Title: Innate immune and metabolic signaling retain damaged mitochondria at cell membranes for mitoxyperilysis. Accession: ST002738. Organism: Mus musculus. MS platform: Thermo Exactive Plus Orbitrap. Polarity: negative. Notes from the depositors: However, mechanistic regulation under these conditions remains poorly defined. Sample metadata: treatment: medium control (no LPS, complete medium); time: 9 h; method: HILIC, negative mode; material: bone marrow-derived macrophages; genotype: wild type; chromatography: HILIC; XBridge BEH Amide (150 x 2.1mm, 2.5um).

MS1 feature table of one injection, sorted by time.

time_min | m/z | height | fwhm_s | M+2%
12.98 | 144.0302 | 6.1e4 | 17 | -
12.98 | 300.1564 | 5.1e4 | 19 | -
12.98 | 344.1829 | 4.8e4 | 12 | -
12.98 | 583.2893 | 4.5e4 | 22 | -
12.98 | 671.4850 | 4.5e4 | 10 | -
12.98 | 160.0616 | 4.5e4 | 24 | -
12.98 | 351.1019 | 4.5e4 | 22 | -
12.98 | 839.3431 | 4.3e4 | 24 | -
12.98 | 375.1310 | 4.3e4 | 15 | -
12.98 | 191.0382 | 4.2e4 | 15 | -
12.98 | 113.0608 | 4.2e4 | 17 | -
13.02 | 557.3104 | 5.0e5 | 10 | -
13.02 | 526.1648 | 3.9e5 | 17 | 6
13.06 | 449.1737 | 1.6e5 | 12 | -
13.06 | 180.0527 | 7.9e4 | 17 | -
13.06 | 125.0011 | 4.2e4 | 39 | -
13.10 | 232.9244 | 1.1e5 | 10 | -
13.10 | 286.9118 | 8.2e4 | 12 | -
13.10 | 307.0976 | 6.9e4 | 17 | -
13.10 | 255.8220 | 6.0e4 | 17 | -
13.10 | 279.0386 | 5.8e4 | 10 | -
13.10 | 127.8702 | 4.7e4 | 10 | -
13.10 | 125.8729 | 4.5e4 | 15 | -
13.14 | 130.0510 | 1.0e6 | 24 | -
13.14 | 499.3070 | 2.9e5 | 7 | -
13.14 | 293.1141 | 1.9e5 | 15 | -
13.22 | 243.1712 | 1.0e6 | 14 | -
13.22 | 192.0336 | 1.9e5 | 38 | -
13.22 | 275.1031 | 1.1e5 | 12 | -
13.22 | 208.0615 | 8.9e4 | 27 | -
13.22 | 279.1479 | 7.5e4 | 12 | -
13.22 | 498.3406 | 5.4e4 | 17 | -
13.22 | 307.0512 | 4.3e4 | 10 | -
13.26 | 283.0682 | 2.1e5 | 24 | -
13.26 | 136.0344 | 8.0e4 | 26 | -
13.26 | 295.1120 | 5.4e4 | 29 | -
13.26 | 365.0911 | 4.7e4 | 21 | -
13.30 | 339.0785 | 1.6e5 | 12 | -
13.30 | 215.0327 | 1.2e5 | 31 | -
13.30 | 188.0353 | 4.6e4 | 10 | -
13.30 | 217.0298 | 4.5e4 | 19 | -
13.30 | 267.1208 | 4.3e4 | 12 | -
13.34 | 94.9808 | 7.3e5 | 53 | -
13.34 | 139.9846 | 6.0e5 | 34 | -
13.34 | 263.1398 | 1.2e5 | 26 | -
13.34 | 216.0876 | 1.1e5 | 48 | -
13.34 | 312.0947 | 9.0e4 | 17 | -
13.34 | 134.0742 | 6.0e4 | 7 | -
13.34 | 106.9228 | 4.5e4 | 26 | -
13.34 | 836.0134 | 4.1e4 | 19 | -
13.38 | 464.3019 | 6.6e4 | 12 | -
13.38 | 694.6694 | 4.6e4 | 17 | -
13.42 | 174.0771 | 1.0e5 | 21 | -
13.46 | 195.9761 | 1.3e5 | 38 | -
13.46 | 88.0403 | 7.0e4 | 10 | -
13.46 | 482.2541 | 7.0e4 | 21 | -
13.46 | 270.0808 | 7.0e4 | 33 | -
13.46 | 125.8729 | 5.3e4 | 10 | -
13.46 | 169.8320 | 4.9e4 | 14 | -
13.50 | 291.1017 | 1.0e5 | 17 | -
13.50 | 123.9492 | 6.4e4 | 41 | -
13.54 | 166.0178 | 5.3e4 | 40 | -
13.54 | 148.8639 | 5.0e4 | 26 | -
13.58 | 268.0712 | 9.5e5 | 33 | -
13.58 | 735.9183 | 1.3e5 | 14 | -
13.58 | 224.0599 | 1.2e5 | 12 | -
13.58 | 748.9286 | 8.3e4 | 14 | -
13.58 | 306.0442 | 6.6e4 | 29 | -
13.58 | 474.1814 | 5.2e4 | 9 | -
13.58 | 470.2540 | 5.2e4 | 14 | -
13.58 | 499.3064 | 4.5e4 | 7 | -
13.58 | 840.0077 | 4.2e4 | 12 | -
13.62 | 166.8338 | 9.6e5 | 24 | -
13.62 | 749.9360 | 4.0e5 | 17 | -
13.62 | 279.1016 | 3.0e5 | 12 | -
13.62 | 736.9266 | 2.1e5 | 19 | -
13.62 | 304.0472 | 1.8e5 | 31 | -
13.62 | 137.9867 | 1.0e5 | 38 | -
13.62 | 722.9110 | 8.2e4 | 12 | -
13.62 | 125.9463 | 7.6e4 | 24 | -
13.62 | 267.0261 | 5.1e4 | 17 | -
13.66 | 290.0879 | 1.4e5 | 17 | -
13.66 | 113.0245 | 5.0e4 | 14 | -
13.70 | 694.8801 | 1.3e6 | 12 | -
13.70 | 708.8958 | 1.1e5 | 17 | -
13.70 | 261.1276 | 9.7e4 | 29 | -
13.70 | 676.8923 | 8.7e4 | 12 | -
13.74 | 706.9021 | 1.0e5 | 9 | -
13.74 | 397.2454 | 7.9e4 | 14 | -
13.78 | 327.1350 | 1.0e6 | 14 | -
13.78 | 198.0902 | 3.5e5 | 10 | -
13.78 | 210.9314 | 1.1e5 | 64 | -
13.78 | 447.1917 | 1.0e5 | 10 | -
13.78 | 363.1117 | 9.9e4 | 14 | -
13.78 | 127.8700 | 8.3e4 | 10 | -
13.78 | 150.0423 | 7.7e4 | 19 | -
13.78 | 129.8704 | 7.0e4 | 14 | -
13.78 | 298.0698 | 6.6e4 | 14 | -
13.78 | 222.1343 | 6.1e4 | 10 | -
13.78 | 365.1089 | 4.9e4 | 12 | -
13.78 | 300.0668 | 4.3e4 | 12 | -
13.78 | 162.0424 | 4.1e4 | 24 | -
13.82 | 128.9993 | 1.2e5 | 7 | -
13.82 | 232.9751 | 9.9e4 | 48 | -
13.82 | 255.8218 | 9.6e4 | 26 | -
13.82 | 257.8189 | 9.5e4 | 26 | -
13.82 | 302.1509 | 6.4e4 | 10 | -
13.82 | 188.8840 | 6.1e4 | 26 | -
13.82 | 234.9757 | 5.7e4 | 29 | -
13.82 | 157.0508 | 5.6e4 | 43 | -
13.82 | 759.4429 | 5.1e4 | 17 | -
13.82 | 162.7839 | 5.1e4 | 38 | -
13.82 | 231.9782 | 5.1e4 | 26 | -
13.82 | 173.0044 | 4.6e4 | 26 | -
13.82 | 284.1250 | 4.2e4 | 12 | -
13.86 | 529.2001 | 7.1e4 | 14 | -
13.86 | 269.0544 | 6.0e4 | 40 | -
13.90 | 72.9428 | 4.8e5 | 89 | -
13.90 | 750.9434 | 7.8e4 | 24 | -
13.90 | 366.1458 | 6.8e4 | 12 | -
13.90 | 402.1225 | 6.5e4 | 12 | -
13.94 | 142.9729 | 2.8e5 | 21 | -
13.94 | 796.9124 | 1.8e5 | 7 | -
13.94 | 127.8700 | 8.3e4 | 10 | -
13.94 | 197.9732 | 7.6e4 | 21 | -
13.98 | 195.9760 | 2.3e5 | 24 | -
13.98 | 263.1399 | 1.1e5 | 12 | -
13.98 | 108.9198 | 5.8e4 | 40 | -
13.98 | 836.0151 | 5.6e4 | 10 | -
13.98 | 106.9228 | 5.2e4 | 61 | -
14.02 | 123.9493 | 8.4e4 | 26 | -
14.02 | 132.8863 | 6.8e4 | 28 | -
14.02 | 695.3356 | 6.0e4 | 14 | -
14.02 | 783.0099 | 5.3e4 | 26 | -
14.02 | 838.0114 | 4.5e4 | 28 | -
14.02 | 837.3454 | 4.4e4 | 12 | -
14.06 | 89.9695 | 1.9e5 | 38 | -
14.06 | 186.8868 | 1.7e5 | 38 | -
14.06 | 294.1539 | 8.3e4 | 9 | -
14.10 | 188.8840 | 8.6e4 | 17 | -
14.10 | 207.9339 | 8.2e4 | 38 | -
14.10 | 191.8165 | 4.4e4 | 14 | -
14.14 | 70.9457 | 7.2e5 | 103 | -
14.14 | 72.9428 | 4.6e5 | 35 | -
14.14 | 87.9725 | 3.6e5 | 40 | -
14.14 | 140.9760 | 3.2e5 | 43 | -
14.14 | 702.8781 | 1.2e5 | 12 | -
14.14 | 144.9700 | 1.1e5 | 40 | -
14.14 | 226.9685 | 1.1e5 | 19 | -
14.14 | 330.1672 | 8.5e4 | 9 | -
14.14 | 851.4624 | 8.4e4 | 17 | -
14.14 | 844.9615 | 6.0e4 | 17 | -
14.14 | 198.8084 | 5.8e4 | 35 | -
14.18 | 851.9687 | 3.9e5 | 19 | -
14.18 | 838.9608 | 3.6e5 | 21 | -
14.18 | 162.8620 | 2.0e5 | 30 | -
14.18 | 837.9533 | 1.9e5 | 17 | -
14.18 | 128.8922 | 1.8e5 | 71 | -
14.18 | 160.8638 | 1.7e5 | 23 | -
14.18 | 825.4453 | 1.2e5 | 12 | -
14.18 | 185.8866 | 1.0e5 | 38 | -
14.18 | 160.8189 | 9.3e4 | 26 | -
14.22 | 239.0592 | 8.2e5 | 12 | 34
14.22 | 147.0453 | 4.0e5 | 7 | -
14.22 | 261.0547 | 4.0e5 | 16 | -
14.22 | 330.9555 | 3.6e5 | 12 | -
14.22 | 332.9521 | 2.8e5 | 12 | -
14.22 | 810.9279 | 2.0e5 | 14 | -
14.22 | 172.8293 | 1.7e5 | 26 | -
14.22 | 513.1543 | 1.5e5 | 12 | -
14.22 | 334.9485 | 1.3e5 | 9 | -
14.22 | 160.7879 | 1.2e5 | 12 | -
14.22 | 129.8688 | 1.2e5 | 19 | -
14.22 | 164.8602 | 1.1e5 | 21 | -
14.22 | 261.1275 | 6.9e4 | 9 | -
14.22 | 640.9992 | 6.7e4 | 16 | -
14.25 | 229.1556 | 1.2e6 | 9 | -
14.25 | 127.8734 | 3.1e5 | 14 | -
14.25 | 138.8602 | 3.0e5 | 131 | -
14.25 | 169.8320 | 3.0e5 | 19 | -
14.25 | 227.1036 | 2.3e5 | 7 | -
14.25 | 127.8700 | 2.2e5 | 19 | -
14.25 | 129.8705 | 2.0e5 | 19 | -
14.25 | 148.8640 | 1.8e5 | 26 | -
14.25 | 193.9790 | 1.7e5 | 33 | -
14.25 | 840.4628 | 1.7e5 | 14 | -
14.25 | 255.9679 | 1.3e5 | 14 | -
14.25 | 159.0665 | 1.3e5 | 28 | -
14.25 | 162.8033 | 1.1e5 | 26 | -
14.25 | 208.9344 | 8.8e4 | 16 | -
14.25 | 298.9896 | 8.7e4 | 19 | -
14.25 | 162.8681 | 7.6e4 | 16 | -
14.25 | 162.8084 | 7.3e4 | 28 | -
14.29 | 167.8346 | 1.2e6 | 28 | -
14.29 | 200.0483 | 8.1e5 | 14 | -
14.29 | 295.9373 | 5.9e5 | 16 | -
14.29 | 144.8698 | 3.9e5 | 33 | -
14.29 | 146.8669 | 3.7e5 | 35 | -
14.29 | 190.0544 | 3.5e5 | 23 | -
14.29 | 202.0454 | 3.1e5 | 12 | -
14.29 | 96.9221 | 2.7e5 | 40 | -
14.29 | 183.0161 | 2.7e5 | 23 | -
14.29 | 130.8893 | 2.3e5 | 33 | -
14.29 | 164.8149 | 1.3e5 | 16 | -
14.29 | 215.0099 | 1.2e5 | 263 | -
14.29 | 315.9892 | 1.1e5 | 14 | -
14.29 | 297.9344 | 1.0e5 | 9 | -
14.29 | 131.8660 | 8.7e4 | 12 | -
14.29 | 164.7818 | 8.4e4 | 28 | -
14.29 | 158.8812 | 6.9e4 | 12 | -
14.29 | 840.9647 | 4.4e4 | 28 | -
14.33 | 220.9709 | 1.9e5 | 23 | -
14.33 | 166.9103 | 8.4e4 | 19 | -
14.37 | 816.9459 | 1.2e6 | 14 | -
14.37 | 829.9534 | 4.8e5 | 14 | -
14.37 | 162.8173 | 2.3e5 | 21 | -
14.37 | 160.8205 | 1.8e5 | 30 | -
14.37 | 193.8157 | 1.5e5 | 16 | -
14.37 | 828.9456 | 1.1e5 | 9 | -
14.37 | 127.8663 | 7.1e4 | 16 | -
14.37 | 162.7811 | 4.5e4 | 19 | -
14.37 | 127.9434 | 4.2e4 | 19 | -
14.41 | 293.1504 | 8.8e5 | 14 | -
14.41 | 187.0380 | 2.2e5 | 21 | -
14.41 | 823.9538 | 1.9e5 | 14 | -
14.41 | 162.7846 | 1.8e5 | 28 | -
14.41 | 160.8958 | 1.6e5 | 23 | -
14.41 | 189.0344 | 1.5e5 | 14 | -
14.41 | 166.9839 | 1.2e5 | 30 | -
14.41 | 164.8150 | 1.1e5 | 12 | -
14.41 | 164.8929 | 1.1e5 | 28 | -
14.41 | 129.8697 | 8.8e4 | 47 | -
14.41 | 158.9163 | 7.8e4 | 26 | -
14.45 | 789.9229 | 7.9e5 | 9 | -
14.45 | 170.8322 | 5.8e5 | 28 | -
14.45 | 261.9528 | 5.2e5 | 9 | -
14.45 | 803.9383 | 4.9e5 | 14 | -
14.45 | 125.8729 | 4.2e5 | 28 | -
14.45 | 127.8701 | 3.0e5 | 14 | -
14.45 | 169.8321 | 2.8e5 | 7 | -
14.45 | 201.8021 | 2.7e5 | 38 | -
14.45 | 162.8944 | 2.0e5 | 26 | -
14.45 | 166.0638 | 2.0e5 | 9 | -
14.45 | 782.9152 | 1.8e5 | 9 | -
14.45 | 160.7882 | 1.6e5 | 16 | -
14.45 | 74.9398 | 1.3e5 | 59 | -
14.45 | 221.9836 | 1.2e5 | 12 | -
14.45 | 160.8125 | 1.1e5 | 23 | -
14.45 | 825.9490 | 1.1e5 | 26 | -
14.45 | 162.8594 | 1.0e5 | 9 | -
14.45 | 172.8266 | 1.0e5 | 33 | -
14.45 | 160.8983 | 9.6e4 | 30 | -
14.45 | 162.8986 | 9.4e4 | 19 | -
14.45 | 162.7971 | 5.3e4 | 30 | -
14.49 | 166.0179 | 6.9e5 | 14 | -
14.49 | 243.0620 | 5.2e5 | 21 | -
14.49 | 335.0505 | 4.7e5 | 9 | -
14.49 | 130.0510 | 3.4e5 | 12 | -
14.49 | 217.0297 | 3.0e5 | 16 | -
14.49 | 403.1139 | 1.8e5 | 12 | -
14.49 | 196.0283 | 1.7e5 | 12 | -
14.49 | 172.8294 | 1.7e5 | 16 | -
14.49 | 282.0047 | 1.4e5 | 12 | -
14.49 | 115.0401 | 1.2e5 | 33 | -
14.49 | 88.0403 | 9.5e4 | 9 | -
14.53 | 812.8733 | 3.2e5 | 7 | -
14.53 | 290.0878 | 2.4e5 | 14 | -
14.53 | 162.7854 | 1.7e5 | 9 | -
14.53 | 156.8475 | 1.6e5 | 9 | -
14.53 | 188.8841 | 9.4e4 | 14 | -
14.53 | 242.0782 | 9.4e4 | 19 | -
14.57 | 850.3429 | 2.5e5 | 7 | -
14.57 | 867.9288 | 1.3e5 | 16 | -
14.60 | 888.8060 | 9.0e4 | 9 | -
14.60 | 108.8713 | 8.4e4 | 7 | -
14.60 | 261.1241 | 6.7e4 | 21 | -
14.60 | 107.8079 | 6.4e4 | 12 | -
14.64 | 855.9228 | 1.3e5 | 16 | -
14.64 | 891.8868 | 1.2e5 | 14 | -
14.64 | 108.8896 | 1.0e5 | 9 | -
14.64 | 741.3259 | 9.7e4 | 9 | -
14.64 | 869.9344 | 7.7e4 | 14 | -
14.68 | 628.4286 | 1.4e6 | 9 | -
14.68 | 478.5645 | 1.4e6 | 12 | -
14.68 | 708.3538 | 1.4e6 | 12 | -
14.68 | 634.4204 | 1.2e6 | 12 | -
14.68 | 338.6887 | 1.1e6 | 12 | -
14.68 | 412.6212 | 9.3e5 | 9 | -
14.68 | 114.8941 | 9.3e5 | 12 | -
14.68 | 702.3622 | 8.9e5 | 9 | -
14.68 | 780.2902 | 8.7e5 | 9 | 75
14.68 | 710.3515 | 8.6e5 | 9 | -
14.68 | 562.4841 | 8.2e5 | 9 | -
14.68 | 132.9465 | 8.1e5 | 12 | -
14.68 | 552.4965 | 7.4e5 | 12 | -
14.68 | 778.2929 | 7.3e5 | 9 | -
14.68 | 636.4178 | 6.1e5 | 9 | -
14.68 | 488.5508 | 5.2e5 | 9 | -
14.68 | 784.2847 | 4.3e5 | 9 | -
14.68 | 626.4313 | 3.7e5 | 9 | -
14.68 | 856.2213 | 3.4e5 | 7 | -
14.68 | 712.3487 | 3.4e5 | 9 | -
14.68 | 854.2237 | 3.1e5 | 9 | -
14.68 | 776.2953 | 2.9e5 | 9 | -
14.68 | 852.2264 | 2.7e5 | 9 | -
14.68 | 188.8266 | 2.5e5 | 12 | -
14.68 | 134.9434 | 2.2e5 | 12 | -
14.68 | 819.2532 | 2.2e5 | 9 | -
14.68 | 340.6863 | 2.1e5 | 12 | -
14.68 | 786.2822 | 1.9e5 | 12 | -
14.68 | 858.2186 | 1.8e5 | 9 | -
14.68 | 156.9910 | 1.6e5 | 9 | -
14.68 | 232.9754 | 1.6e5 | 9 | -
14.68 | 135.9209 | 1.6e5 | 12 | -
14.68 | 227.1038 | 1.4e5 | 12 | -
14.68 | 60.0166 | 1.2e5 | 16 | -
14.68 | 316.7227 | 7.4e4 | 12 | -
14.72 | 817.2557 | 1.6e5 | 14 | -
14.72 | 211.0612 | 9.2e4 | 7 | -
14.72 | 229.1344 | 8.9e4 | 14 | -
14.76 | 129.8702 | 2.1e5 | 12 | -
14.76 | 784.4069 | 2.0e5 | 9 | -
14.76 | 290.0880 | 1.9e5 | 12 | -
14.76 | 157.0507 | 1.0e5 | 16 | -
14.76 | 98.0247 | 8.6e4 | 16 | -
14.76 | 125.8715 | 5.9e4 | 47 | -
14.80 | 257.9602 | 8.9e5 | 12 | -
14.80 | 243.0620 | 7.4e5 | 9 | -
14.80 | 259.9569 | 6.5e5 | 14 | -
14.80 | 813.8729 | 3.4e5 | 9 | -
14.80 | 261.9527 | 2.6e5 | 9 | -
14.80 | 227.1400 | 2.5e5 | 9 | -
14.80 | 162.8603 | 2.3e5 | 12 | -
14.80 | 160.8634 | 2.1e5 | 16 | -
14.80 | 160.8959 | 2.1e5 | 14 | -
14.80 | 261.0547 | 1.8e5 | 12 | -
14.80 | 868.9308 | 1.5e5 | 19 | -
14.80 | 193.8155 | 1.3e5 | 12 | -
14.80 | 145.0507 | 1.2e5 | 14 | -
14.80 | 130.8892 | 1.2e5 | 9 | -
14.80 | 160.8139 | 1.1e5 | 7 | -
14.80 | 88.0039 | 1.1e5 | 23 | -
14.80 | 91.6328 | 7.8e4 | 23 | -
14.80 | 191.8165 | 4.3e4 | 19 | -
14.84 | 166.0178 | 1.3e6 | 9 | -
14.84 | 199.8050 | 1.2e6 | 61 | -
14.84 | 170.8293 | 1.2e6 | 12 | -
14.84 | 167.8348 | 7.2e5 | 12 | -
14.84 | 307.1121 | 6.8e5 | 19 | -
14.84 | 831.9656 | 6.5e5 | 9 | -
14.84 | 170.8322 | 5.8e5 | 9 | -
14.84 | 70.9457 | 5.0e5 | 14 | -
14.84 | 125.8729 | 4.4e5 | 14 | -
14.84 | 196.0284 | 3.3e5 | 9 | -
14.84 | 318.0610 | 3.2e5 | 9 | -
14.84 | 832.4708 | 3.1e5 | 9 | -
14.84 | 142.9729 | 3.1e5 | 14 | -
14.84 | 87.9724 | 3.1e5 | 12 | -
14.84 | 169.8321 | 2.3e5 | 9 | -
14.84 | 146.8670 | 2.2e5 | 9 | -
14.84 | 803.9379 | 1.6e5 | 9 | -
14.84 | 128.8922 | 1.4e5 | 16 | -
14.84 | 129.8685 | 1.3e5 | 7 | -
14.84 | 73.0291 | 1.1e5 | 14 | -
14.84 | 784.9057 | 4.2e4 | 12 | -
14.84 | 143.0350 | 4.1e4 | 33 | -
14.88 | 75.0084 | 1.3e6 | 16 | -
14.88 | 131.0350 | 1.7e5 | 35 | -
14.88 | 83.0249 | 1.1e5 | 9 | -
14.88 | 112.9856 | 8.8e4 | 12 | -
14.95 | 617.5530 | 1.2e6 | 14 | -
14.95 | 734.4691 | 1.2e6 | 18 | -
14.95 | 790.4318 | 1.1e6 | 23 | -
14.95 | 674.5142 | 1.1e6 | 20 | -
14.95 | 854.3830 | 9.2e5 | 18 | 43
14.95 | 852.3858 | 8.0e5 | 18 | -
14.95 | 766.4460 | 6.5e5 | 7 | -
14.95 | 764.4489 | 6.0e5 | 7 | -
14.95 | 793.4277 | 5.9e5 | 18 | -
14.95 | 826.4006 | 5.8e5 | 16 | 24
14.95 | 765.4473 | 5.8e5 | 11 | -
14.95 | 732.4725 | 5.3e5 | 18 | -
14.95 | 797.4218 | 5.1e5 | 16 | -
14.95 | 121.9440 | 4.5e5 | 9 | -
14.95 | 850.3891 | 4.3e5 | 18 | -
14.95 | 822.4068 | 4.3e5 | 18 | -
14.95 | 707.4875 | 4.2e5 | 18 | -
14.95 | 705.4902 | 3.9e5 | 18 | -
14.95 | 708.4857 | 3.4e5 | 9 | -
14.95 | 858.3771 | 2.8e5 | 14 | -
14.95 | 762.4517 | 2.6e5 | 7 | -
14.95 | 295.8197 | 2.5e5 | 14 | -
14.95 | 92.9372 | 2.5e5 | 11 | -
14.95 | 885.3593 | 2.3e5 | 11 | -
14.95 | 881.3648 | 2.1e5 | 16 | -
14.95 | 884.3604 | 1.8e5 | 7 | -
14.95 | 94.9345 | 1.8e5 | 20 | -
14.95 | 710.4829 | 1.8e5 | 14 | -
14.95 | 883.3618 | 1.6e5 | 16 | -
14.95 | 820.4092 | 1.6e5 | 16 | -
